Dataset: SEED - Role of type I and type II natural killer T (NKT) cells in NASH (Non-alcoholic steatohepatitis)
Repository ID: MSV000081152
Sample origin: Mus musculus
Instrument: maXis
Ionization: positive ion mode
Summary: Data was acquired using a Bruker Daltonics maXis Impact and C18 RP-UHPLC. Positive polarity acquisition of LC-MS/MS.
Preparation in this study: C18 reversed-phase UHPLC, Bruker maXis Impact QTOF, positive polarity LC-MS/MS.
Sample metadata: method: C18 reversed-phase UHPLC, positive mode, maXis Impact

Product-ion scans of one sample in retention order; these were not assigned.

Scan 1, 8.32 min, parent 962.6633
> 87.045,100
> 962.662,69
> 203.129,55
> 309.277,27
> 261.171,16

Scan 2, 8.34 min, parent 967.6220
> 967.621,100
> 965.652,5
> 87.047,4

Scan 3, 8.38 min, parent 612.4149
> 612.418,100
> 117.091,4
> 175.132,3
> 233.178,2
> 310.280,2
> 309.281,2

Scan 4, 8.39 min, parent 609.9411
> 309.279,100
> 117.089,76
> 310.282,43
> 291.219,26
> 175.136,23
> 311.287,20

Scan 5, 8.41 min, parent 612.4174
> 612.419,100
> 310.285,3
> 309.275,2
> 87.046,2
> 597.397,2
> 344.812,2
> 117.091,2
> 311.293,2

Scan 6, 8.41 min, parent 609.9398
> 309.281,100
> 175.133,35
> 117.090,34
> 233.176,30
> 310.280,27
> 389.252,15
> 184.886,14

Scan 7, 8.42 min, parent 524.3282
> 524.327,100
> 509.346,15
> 522.595,14
> 87.045,8

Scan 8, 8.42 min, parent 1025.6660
> 1025.665,100
> 87.044,6
> 309.280,5
> 1021.715,3
> 213.147,3

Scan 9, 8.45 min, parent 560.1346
> 309.279,100
> 560.136,89
> 301.210,27
> 301.058,25
> 358.065,24
> 465.320,21
> 300.065,21

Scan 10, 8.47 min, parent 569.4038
> 569.405,100
> 567.374,15
> 553.375,6
> 567.869,4
> 226.953,2
> 158.966,2
> 184.892,1

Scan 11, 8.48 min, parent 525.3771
> 525.379,100
> 523.365,15
> 509.346,6
> 184.892,2
> 522.612,2

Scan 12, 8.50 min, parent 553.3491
> 553.349,100
> 87.044,8
> 223.064,7
> 530.348,7
> 550.633,6
> 299.062,6
> 225.043,6
> 355.072,4
> 285.009,3
> 356.069,3
> 551.637,2
> 531.352,2
> 530.847,2
> 479.346,2
> 203.129,2
> 341.199,2
> 371.100,2
> 227.042,2

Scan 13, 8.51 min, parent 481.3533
> 481.352,100
> 465.320,23
> 479.336,14
> 466.321,4
> 184.893,2

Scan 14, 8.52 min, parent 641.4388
> 641.439,100
> 117.092,2
> 283.260,2
> 133.084,2
> 175.132,2
> 567.381,1
> 233.178,1
> 284.271,1
> 186.124,1
> 371.235,1

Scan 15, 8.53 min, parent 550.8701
> 223.065,100
> 87.045,98
> 355.072,64
> 299.067,51
> 530.351,44
> 309.278,41
> 531.353,35
> 285.013,33
> 310.279,31
> 133.085,30
> 90.977,26

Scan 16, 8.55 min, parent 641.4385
> 641.437,100
> 117.092,3
> 389.252,3
> 205.108,2
> 309.278,2
> 89.059,2
> 133.086,1

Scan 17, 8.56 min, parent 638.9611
> 309.279,100
> 310.282,31
> 117.092,28
> 175.135,16
> 637.388,15
> 133.087,14
> 284.814,11
> 157.120,10

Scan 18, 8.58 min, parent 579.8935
> 87.045,100
> 559.372,35
> 559.869,13
> 203.127,12
> 399.228,8
> 515.319,5
> 88.048,5
> 533.329,5
> 530.358,5
> 200.124,5
> 577.395,5
> 261.171,5
> 417.246,5
> 145.086,4
> 341.194,4
> 560.370,4

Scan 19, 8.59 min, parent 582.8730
> 582.873,100
> 87.044,13
> 559.372,9
> 559.870,7
> 560.372,2
> 509.346,2
> 203.129,2
> 88.049,2
> 417.248,2
> 282.281,1
> 533.337,1
> 581.365,1
> 309.282,1
> 385.231,1
> 475.297,1
> 341.196,1
> 342.197,1
> 530.347,1

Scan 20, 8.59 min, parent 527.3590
> 527.360,100
> 509.349,62
> 525.378,30
> 510.354,15
> 524.331,14
> 524.837,11
> 184.890,7
> 525.284,5
> 158.965,5

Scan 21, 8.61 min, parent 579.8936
> 87.045,100
> 559.369,35
> 559.877,15
> 203.131,14
> 117.094,12
> 88.048,11
> 533.330,10
> 560.363,9
> 577.354,8
> 417.242,8

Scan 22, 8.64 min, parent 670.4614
> 670.461,100
> 117.092,7
> 371.240,2
> 233.175,2
> 175.134,1
> 255.157,1
> 186.126,1
> 157.105,1
> 505.343,1
> 311.294,1
> 444.777,1

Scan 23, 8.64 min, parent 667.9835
> 117.091,100
> 175.134,70
> 233.177,33
> 309.286,24
> 176.136,20
> 622.036,18
> 311.290,17
> 186.129,15
> 389.264,14
> 157.107,14
> 255.160,13
> 563.378,13
> 118.095,13
> 87.044,13

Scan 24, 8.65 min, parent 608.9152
> 87.045,100
> 588.390,25
> 588.895,22
> 203.129,13
> 589.389,9
> 607.393,7
> 261.170,6
> 341.194,6
> 200.125,6
> 117.093,5
> 417.251,5
> 561.384,5
> 311.301,5
> 88.049,5
> 359.212,5
> 487.334,4
> 115.074,4

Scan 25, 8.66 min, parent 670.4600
> 670.463,100
> 117.092,4
> 175.134,2
> 233.171,2
> 311.293,1
> 622.430,1
> 429.276,1
> 87.046,1
> 622.030,1
> 186.125,1
> 226.955,1
> 447.294,1
> 667.426,1

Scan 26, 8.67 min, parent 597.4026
> 597.400,100
> 87.045,8
> 484.735,3
> 158.965,3
> 226.951,2

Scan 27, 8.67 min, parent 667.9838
> 117.091,100
> 309.282,44
> 622.040,43
> 311.294,39
> 226.948,36
> 176.139,35
> 81.032,30
> 175.134,30
> 389.252,26
> 115.076,25
> 447.298,25
> 186.125,24
> 87.043,23

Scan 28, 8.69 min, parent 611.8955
> 611.896,100
> 87.045,25
> 588.391,9
> 355.074,7
> 588.893,6
> 203.131,3
> 589.393,2
> 223.062,2
> 356.070,2
> 261.171,2
> 285.010,2
> 341.194,2
> 417.246,2
> 311.297,1
> 357.070,1
> 145.087,1
> 360.028,1
> 371.103,1

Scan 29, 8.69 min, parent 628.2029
> 355.073,100
> 223.066,64
> 299.065,52
> 356.074,39
> 285.012,38
> 359.031,27
> 371.105,26
> 357.071,25
> 225.046,24
> 300.065,14
> 224.067,13
> 372.106,10
> 301.062,10
> 429.093,9
> 286.012,9
> 297.085,9
> 281.055,8
> 167.056,8

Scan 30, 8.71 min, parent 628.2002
> 355.073,100
> 299.064,60
> 223.066,60
> 285.013,39
> 356.076,36
> 225.046,26
> 359.031,25
> 371.105,22
> 357.071,20
> 300.065,19
> 297.085,12
> 224.067,12
> 429.093,12
> 360.032,9
> 91.059,9
> 281.052,9
> 73.047,9
> 167.056,9

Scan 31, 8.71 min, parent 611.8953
> 611.897,100
> 87.045,20
> 588.393,6
> 588.894,5
> 311.299,4
> 589.395,3
> 355.072,3
> 417.246,3
> 475.292,3
> 285.011,2
> 362.828,2
> 371.108,2
> 283.266,2
> 145.087,2
> 203.128,2
> 282.279,2
> 88.047,1
> 299.302,1

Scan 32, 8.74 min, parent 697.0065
> 117.092,100
> 175.135,84
> 693.454,32
> 695.457,26
> 233.178,25
> 87.047,24
> 429.284,22
> 157.107,22
> 291.211,21
> 487.329,21
> 118.094,20
> 215.147,20
> 311.295,20
> 226.950,18

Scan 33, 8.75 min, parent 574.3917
> 574.394,100
> 571.418,41
> 572.424,27
> 555.388,8
> 184.893,7
> 287.147,6
> 157.122,5

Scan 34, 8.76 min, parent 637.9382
> 87.045,100
> 617.419,21
> 203.130,20
> 617.915,14
> 417.253,8
> 226.953,7
> 117.091,6
> 145.088,6
> 309.283,6
> 200.123,5
> 618.428,5
> 457.279,4
> 591.381,4
> 341.197,4
> 533.331,4
> 88.048,4

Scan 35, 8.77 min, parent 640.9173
> 640.917,100
> 87.045,21
> 617.417,11
> 617.915,6
> 203.131,3
> 341.199,3
> 145.086,2
> 200.123,2
> 261.174,2
> 417.253,2
> 533.337,2
> 204.133,2
> 618.413,1
> 399.241,1
> 88.048,1
> 342.197,1
> 475.286,1
> 591.382,1

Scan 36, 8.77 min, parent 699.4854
> 699.485,100
> 175.134,5
> 117.092,5
> 226.953,3
> 233.180,3
> 158.966,2
> 311.300,2
> 313.202,2
> 371.244,1
> 505.342,1
> 389.257,1
> 184.079,1
> 215.150,1

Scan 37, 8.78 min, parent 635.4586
> 87.045,100
> 203.128,19
> 226.954,11
> 261.172,11
> 617.410,9
> 175.134,9
> 117.093,9
> 633.159,9
> 341.197,8
> 81.031,7
> 417.252,7
> 533.333,7
> 158.966,6
> 233.178,5
> 200.123,5
> 229.145,4
> 145.087,4

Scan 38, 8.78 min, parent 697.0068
> 117.093,100
> 233.180,49
> 175.134,45
> 313.203,33
> 226.957,27
> 87.045,22
> 447.295,22
> 505.331,20
> 371.245,17
> 115.075,16
> 693.466,16

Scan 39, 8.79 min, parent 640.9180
> 640.919,100
> 87.045,25
> 617.414,9
> 617.912,6
> 618.416,4
> 203.130,4
> 475.287,3
> 81.032,2
> 341.195,2
> 88.045,2
> 591.378,2
> 417.254,2
> 359.209,2
> 533.336,2
> 133.088,1
> 588.388,1
> 117.092,1
> 399.233,1

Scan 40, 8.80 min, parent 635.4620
> 87.045,100
> 203.129,23
> 226.954,19
> 617.414,14
> 261.173,12
> 158.966,12
> 88.048,11
> 117.092,11
> 309.282,9
> 175.135,8
> 145.087,8
> 475.290,7
> 81.032,6
> 233.177,6
> 399.238,6
> 341.200,6
> 591.379,6
> 632.419,6

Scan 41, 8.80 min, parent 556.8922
> 554.381,100
> 536.364,97
> 157.125,93
> 555.388,67
> 226.954,66
> 87.046,54
> 216.927,51
> 223.064,48
> 553.852,48
> 90.979,39
> 536.873,37
> 158.966,37
> 99.082,35
> 295.193,33
> 555.347,31
> 133.087,31
> 240.923,29
> 330.892,28

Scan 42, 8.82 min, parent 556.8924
> 158.965,100
> 226.954,95
> 554.377,81
> 90.979,68
> 157.122,68
> 87.044,67
> 308.907,59
> 553.853,59
> 284.820,59
> 133.087,55
> 330.888,54
> 536.866,54
> 216.926,47
> 536.376,43
> 240.922,42
> 223.065,39
> 553.371,36
> 117.088,34

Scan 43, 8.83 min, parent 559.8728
> 559.877,100
> 157.125,16
> 536.371,14
> 536.870,13
> 226.951,12
> 90.977,11
> 240.922,10
> 557.407,10
> 158.966,10
> 300.884,8
> 515.327,8
> 537.367,7
> 284.816,7
> 320.862,7
> 420.823,6
> 99.083,6
> 322.868,6

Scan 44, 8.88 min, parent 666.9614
> 87.045,100
> 203.130,29
> 646.437,23
> 646.937,11
> 261.172,10
> 145.087,9
> 226.953,8
> 663.463,7
> 117.090,7
> 417.251,7
> 341.199,7
> 175.135,6
> 200.122,6
> 647.437,6
> 475.295,6
> 649.421,6
> 88.049,5
> 399.240,5

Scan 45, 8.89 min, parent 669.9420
> 669.941,100
> 87.045,24
> 646.439,6
> 646.939,5
> 203.130,4
> 261.173,3
> 649.418,2
> 647.436,2
> 417.252,2
> 359.207,2
> 226.954,2
> 319.213,2
> 88.049,2
> 399.240,2
> 200.123,2
> 475.293,1
> 617.417,1
> 145.088,1

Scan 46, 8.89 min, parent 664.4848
> 87.045,100
> 203.131,24
> 117.091,13
> 226.955,9
> 175.135,8
> 261.174,8
> 319.214,8
> 145.085,8
> 417.252,7
> 233.176,7
> 664.479,6
> 341.194,5
> 646.433,5
> 200.126,5
> 115.077,5
> 591.382,4

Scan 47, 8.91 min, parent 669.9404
> 669.941,100
> 87.045,22
> 646.434,6
> 203.131,4
> 646.941,4
> 226.955,4
> 475.295,2
> 533.334,2
> 591.385,2
> 647.433,2
> 145.088,2
> 158.968,2
> 649.414,2
> 81.034,2
> 261.173,2
> 417.255,2
> 200.120,1
> 90.978,1

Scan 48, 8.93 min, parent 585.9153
> 157.124,100
> 582.884,51
> 583.401,48
> 565.389,42
> 583.886,42
> 584.412,32
> 567.361,31
> 184.891,31
> 582.378,29
> 216.929,29
> 115.076,23
> 226.956,22
> 175.135,19

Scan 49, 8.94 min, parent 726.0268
> 117.091,100
> 87.045,58
> 186.126,52
> 233.179,51
> 175.134,48
> 252.879,43
> 157.111,38
> 115.076,36
> 226.958,27
> 216.929,27
> 679.463,26
> 371.257,26
> 291.219,25
> 261.174,23

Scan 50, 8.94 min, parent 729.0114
> 729.009,100
> 727.495,31
> 175.133,9
> 186.126,7
> 117.093,6
> 725.831,6
> 158.967,5
> 725.494,5
> 233.182,4
> 87.045,4
> 252.879,3
> 320.866,3

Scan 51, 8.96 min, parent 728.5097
> 728.508,100
> 725.492,20
> 725.162,18
> 724.826,13
> 117.093,9
> 175.135,7
> 726.157,6
> 725.817,6
> 252.879,5
> 352.838,5
> 726.499,5
> 87.046,4
> 115.076,4

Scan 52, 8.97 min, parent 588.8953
> 588.898,100
> 157.123,14
> 565.396,13
> 565.889,11
> 184.890,10
> 252.879,6
> 158.966,6
> 115.075,5
> 320.871,5

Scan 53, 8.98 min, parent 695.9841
> 87.046,100
> 226.956,18
> 203.132,18
> 216.926,15
> 261.175,13
> 200.124,12
> 693.482,11
> 675.459,10
> 341.195,9
> 81.032,8
> 675.974,7

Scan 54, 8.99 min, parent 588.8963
> 588.898,100
> 216.925,21
> 565.388,18
> 519.274,17
> 226.955,12
> 252.876,12
> 249.919,11
> 565.896,11
> 184.894,10
> 158.967,9
> 309.281,9

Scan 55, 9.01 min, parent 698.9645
> 698.964,100
> 87.045,22
> 203.130,5
> 675.963,5
> 675.465,5
> 226.957,4
> 341.201,4
> 145.089,3
> 261.174,3
> 200.124,3
> 229.148,2
> 417.255,2
> 88.049,2
> 184.077,2
> 399.239,2
> 591.378,2
> 319.215,2
> 515.331,1

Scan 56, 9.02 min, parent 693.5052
> 87.045,100
> 203.131,25
> 145.088,13
> 175.135,11
> 261.173,10
> 200.124,8
> 691.465,8
> 417.252,7
> 117.092,7
> 226.953,7
> 233.177,6
> 319.218,5
> 690.467,5
> 649.430,4
> 399.244,4
> 99.082,4

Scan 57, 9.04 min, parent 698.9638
> 698.965,100
> 87.045,23
> 675.460,8
> 203.130,7
> 675.962,5
> 226.956,4
> 200.124,4
> 88.048,3
> 676.471,2
> 261.170,2
> 341.200,2
> 475.294,2
> 591.377,2
> 417.249,2
> 533.338,2
> 175.135,1
> 184.074,1
> 81.030,1

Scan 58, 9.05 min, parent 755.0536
> 117.093,100
> 175.136,76
> 751.529,45
> 186.126,43
> 291.223,42
> 233.178,34

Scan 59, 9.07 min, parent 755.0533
> 175.135,100
> 117.092,87
> 233.180,47
> 186.127,45
> 751.532,31
> 157.108,23
> 313.201,22
> 291.223,21
> 81.033,21
> 115.076,19
> 226.956,19
> 273.194,18

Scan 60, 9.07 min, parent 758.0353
> 758.035,100
> 756.512,18
> 117.092,10
> 175.135,10
> 216.925,6
> 226.954,5
> 233.181,5
> 186.125,4
> 157.105,3
> 545.367,3
> 755.534,3

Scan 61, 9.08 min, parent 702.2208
> 698.964,100
> 699.466,59
> 355.074,40
> 698.460,40
> 299.065,31
> 699.969,27
> 223.066,22
> 226.955,20
> 359.036,17
> 356.076,17
> 429.093,13
> 371.106,11
> 285.012,10
> 357.070,10
> 675.960,9
> 700.469,7
> 225.046,7
> 430.095,6

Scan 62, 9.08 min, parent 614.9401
> 157.124,100
> 612.924,55
> 611.897,54
> 611.400,50
> 612.415,50
> 177.118,45
> 115.079,44
> 117.094,38
> 594.404,35
> 87.045,33
> 284.814,32
> 371.259,31
> 353.237,29
> 158.129,29
> 133.090,29
> 215.168,29
> 613.418,27
> 99.082,25

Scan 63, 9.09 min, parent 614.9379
> 157.123,100
> 612.430,48
> 612.924,45
> 594.409,44
> 99.082,40
> 611.902,39
> 226.955,37
> 158.966,35
> 594.916,34
> 215.170,28
> 429.288,27
> 611.391,26
> 452.807,25
> 115.077,24
> 117.093,22
> 273.211,21
> 613.402,21
> 87.042,20

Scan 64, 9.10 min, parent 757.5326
> 757.534,100
> 175.137,10
> 117.093,8
> 226.955,5
> 186.126,5
> 158.967,4
> 216.928,4
> 519.271,4
> 505.349,3
> 233.175,3
> 371.241,3
> 389.252,3

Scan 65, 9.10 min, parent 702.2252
> 698.966,100
> 699.472,55
> 226.955,40
> 698.471,28
> 699.970,27
> 355.078,26
> 223.067,22
> 184.075,18
> 285.014,12
> 700.476,11
> 299.064,10
> 429.097,9
> 297.089,8
> 158.966,8
> 359.032,8
> 356.077,8
> 371.110,7
> 357.074,6

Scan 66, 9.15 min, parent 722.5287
> 87.045,100
> 203.132,23
> 117.094,13
> 319.215,12
> 145.090,11
> 261.170,9
> 417.260,9
> 291.222,8
> 341.197,8
> 233.178,7
> 88.051,7
> 309.286,6
> 200.126,6
> 519.269,6
> 418.256,6
> 115.076,6
> 649.417,6
> 475.300,5

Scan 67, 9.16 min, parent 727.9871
> 727.989,100
> 87.046,42
> 724.831,12
> 725.160,9
> 203.130,7
> 725.495,5
> 725.837,4
> 261.174,4
> 200.122,4
> 216.924,4
> 704.481,4
> 319.217,4
> 252.880,4
> 233.178,3
> 81.033,3
> 145.091,3
> 320.871,3
> 475.290,3

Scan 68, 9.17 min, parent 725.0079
> 87.046,100
> 203.130,24
> 175.136,10
> 200.127,10
> 145.088,10
> 117.092,9
> 261.175,7
> 704.484,7
> 341.200,7
> 88.049,6
> 319.215,5
> 233.177,5
> 99.082,5
> 229.145,5
> 704.982,5
> 81.034,5
> 115.077,5
> 255.163,5

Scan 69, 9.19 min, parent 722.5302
> 87.046,100
> 203.131,29
> 117.092,17
> 261.171,15
> 200.127,12
> 233.178,11
> 175.136,11
> 145.089,9
> 707.471,6
> 475.301,6
> 591.380,5
> 649.423,5
> 226.953,5
> 417.257,5
> 115.077,5
> 157.123,5
> 229.146,4
> 255.158,4

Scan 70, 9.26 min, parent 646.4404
> 646.443,100
> 157.127,13
> 623.441,11
> 226.959,6
> 308.905,6

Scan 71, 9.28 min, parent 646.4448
> 646.442,100
> 157.125,12
> 371.245,5
> 623.949,5
> 242.856,4
> 158.967,3
> 90.980,3
> 226.959,3
> 184.894,3

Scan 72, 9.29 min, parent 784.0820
> 186.129,100
> 117.093,93
> 175.140,92
> 233.180,75
> 87.047,59
> 313.204,54
> 679.478,44
> 291.223,43
> 252.876,43

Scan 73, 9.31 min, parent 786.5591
> 786.561,100
> 175.135,16
> 87.045,9
> 117.092,9
> 157.105,8
> 186.128,7

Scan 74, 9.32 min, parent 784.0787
> 117.093,100
> 175.137,53
> 87.046,45
> 186.127,42
> 157.106,31
> 309.285,27
> 291.226,24
